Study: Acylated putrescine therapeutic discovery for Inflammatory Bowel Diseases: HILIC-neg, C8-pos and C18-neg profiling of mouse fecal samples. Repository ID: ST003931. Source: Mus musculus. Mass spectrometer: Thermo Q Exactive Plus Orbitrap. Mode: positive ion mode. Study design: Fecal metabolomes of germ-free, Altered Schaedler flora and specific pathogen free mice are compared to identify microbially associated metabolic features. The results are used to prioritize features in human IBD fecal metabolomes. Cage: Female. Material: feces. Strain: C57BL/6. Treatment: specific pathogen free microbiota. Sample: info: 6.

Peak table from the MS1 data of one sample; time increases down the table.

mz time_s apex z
560.414 439 4.7e5 2
549.408 439 4.4e5 -
571.922 439 3.2e5 -
409.347 439 1.8e6 1
633.807 439 1.2e6 -
634.476 439 7.7e5 -
941.694 439 4.8e5 2
449.154 439 4.8e5 -
741.207 440 7.5e5 3
560.665 440 5.4e5 -
641.215 440 3.8e5 2
646.427 440 4.4e5 -
742.210 440 3.5e5 -
920.684 440 3.2e5 -
634.142 440 1.3e6 1
442.405 440 8.1e5 1
630.208 440 4.2e5 -
549.909 440 3.5e5 -
431.329 440 3.2e5 1
619.468 440 1.1e6 3
712.190 441 1.2e6 -
726.532 441 8.7e5 3
919.681 441 4.6e5 2
538.401 441 4.0e5 2
619.132 441 1.1e6 -
447.381 441 5.2e5 -
549.658 442 5.1e5 -
711.856 442 9.0e5 1
538.652 442 4.9e5 -
402.349 442 3.9e5 1
712.525 442 8.0e5 -
697.849 443 7.9e5 -
409.365 443 4.5e5 1
618.951 443 3.5e5 -
619.201 443 4.5e5 -
620.135 443 3.3e5 -
527.394 443 3.1e5 2
605.125 443 1.2e6 -
237.075 443 1.0e6 -
431.352 443 7.2e5 1
897.669 443 1.1e6 2
804.580 443 3.5e5 3
419.329 443 3.1e5 -
650.359 444 3.3e5 2
607.944 444 4.7e5 -
278.245 444 3.5e5 -
592.421 444 3.4e5 -
697.181 444 1.2e6 3
608.466 444 1.2e6 1
686.469 444 8.5e5 1
608.195 444 5.8e5 -
698.184 444 4.0e5 -
566.419 444 3.3e5 -
682.505 444 1.3e6 3
597.188 444 5.9e5 2
527.645 444 3.6e5 -
645.473 445 8.8e5 1
789.905 445 5.0e5 3
663.483 445 1.9e6 1
775.898 445 6.2e5 -
369.352 445 5.5e5 1
608.444 445 3.1e5 -
683.174 445 9.5e5 -
596.937 445 4.0e5 -
692.171 445 3.2e5 -
586.182 446 6.5e5 -
688.552 446 4.6e5 1
776.233 446 3.4e5 -
668.499 446 9.8e5 -
775.229 446 6.9e5 3
597.439 446 4.8e5 -
683.508 446 3.8e5 -
992.728 446 3.3e5 -
238.067 447 4.4e5 -
631.493 447 4.4e5 -
431.408 447 3.3e5 -
668.164 447 1.6e6 -
760.554 447 9.3e5 3
668.833 447 5.1e5 -
488.431 447 5.0e5 1
797.717 447 4.8e5 1
736.697 447 4.2e5 1
435.381 447 3.2e5 1
597.520 447 1.4e6 1
585.931 447 4.6e5 2
437.318 447 4.0e5 1
761.557 447 3.6e5 -
634.427 447 3.5e5 1
430.404 448 9.2e5 -
650.536 448 6.2e5 1
575.175 448 6.2e5 -
655.725 448 3.8e5 -
667.830 448 1.4e6 -
861.513 448 8.2e5 1
761.223 448 6.6e5 -
839.531 448 4.7e5 1
970.715 448 4.1e5 -
648.520 448 3.6e5 1
656.495 448 3.5e5 -
574.924 448 5.6e5 2
613.482 448 3.0e5 -
564.169 448 6.2e5 2
821.519 448 3.2e5 -
563.918 449 5.7e5 2
633.712 449 5.3e5 -
1099.711 449 3.1e5 -
653.154 449 1.6e6 1
653.823 449 1.0e6 -
745.878 449 9.2e5 3
553.390 449 6.9e5 1
971.216 449 4.4e5 2
993.230 449 4.1e5 -
655.976 449 3.6e5 -
478.389 449 3.3e5 1
653.489 450 1.5e6 -
948.701 450 5.6e5 2
553.413 450 4.4e5 -
644.467 450 3.1e5 2
384.384 450 5.8e5 1
644.718 450 4.1e5 -
405.373 451 1.2e6 1
553.162 451 6.4e5 2
838.603 451 3.0e5 -
633.461 451 4.5e5 -
574.483 451 1.4e6 -
638.479 451 1.4e6 3
451.376 451 1.3e6 1
657.593 451 5.8e5 1
839.272 451 3.2e5 -
731.203 452 1.1e6 3
446.420 452 7.2e5 1
564.431 452 6.7e5 1
552.911 452 5.6e5 -
569.385 452 3.9e5 -
622.705 452 6.6e5 -
615.498 452 5.2e5 1
716.528 452 1.3e6 3
926.689 452 1.0e6 2
575.487 452 6.1e5 -
429.394 452 6.1e5 -
542.155 452 5.2e5 2
541.905 452 4.5e5 2
633.963 452 3.8e5 -
407.350 452 1.4e6 1
444.420 452 1.2e6 1
442.404 452 6.3e5 1
531.149 452 5.0e5 -
530.898 452 4.1e5 -
427.378 452 3.8e5 1
429.332 452 3.6e5 1
402.394 453 1.8e6 1
449.375 453 1.2e6 1
655.493 453 6.9e5 -
611.448 453 5.1e5 -
949.705 453 3.5e5 -
473.360 453 3.4e5 -
748.697 453 3.4e5 1
491.302 453 3.0e5 -
622.455 453 4.6e5 2
809.252 453 4.5e5 1
458.436 453 4.1e5 1
823.928 453 3.6e5 3
600.448 453 9.9e5 -
570.439 453 9.5e5 1
611.699 453 7.7e5 -
702.856 453 5.2e5 -
567.421 454 8.3e5 -
809.587 454 7.1e5 1
794.577 454 6.1e5 1
809.921 454 4.2e5 -
568.427 454 1.8e6 -
701.852 454 1.4e6 3
591.418 454 9.9e5 1
653.454 454 9.0e5 1
600.943 454 7.1e5 -
795.246 454 5.3e5 -
612.200 454 3.2e5 -
611.949 454 5.0e5 -
624.807 455 6.9e5 -
600.692 455 6.6e5 -
794.911 455 7.5e5 -
435.344 455 4.9e5 1
519.892 455 3.2e5 -
687.177 456 1.5e6 1
779.901 456 8.4e5 3
631.491 456 1.1e6 1
589.936 456 5.6e5 -
520.142 456 3.7e5 -
687.511 457 1.8e6 3
589.686 457 8.2e5 2
673.505 457 5.5e5 -
626.536 457 5.4e5 -
780.904 457 3.7e5 -
672.502 457 1.6e6 3
765.895 457 8.8e5 -
659.229 457 4.8e5 2
611.486 457 3.5e5 1
1021.749 457 3.4e5 2
670.235 457 3.1e5 2
1000.739 457 3.0e5 -
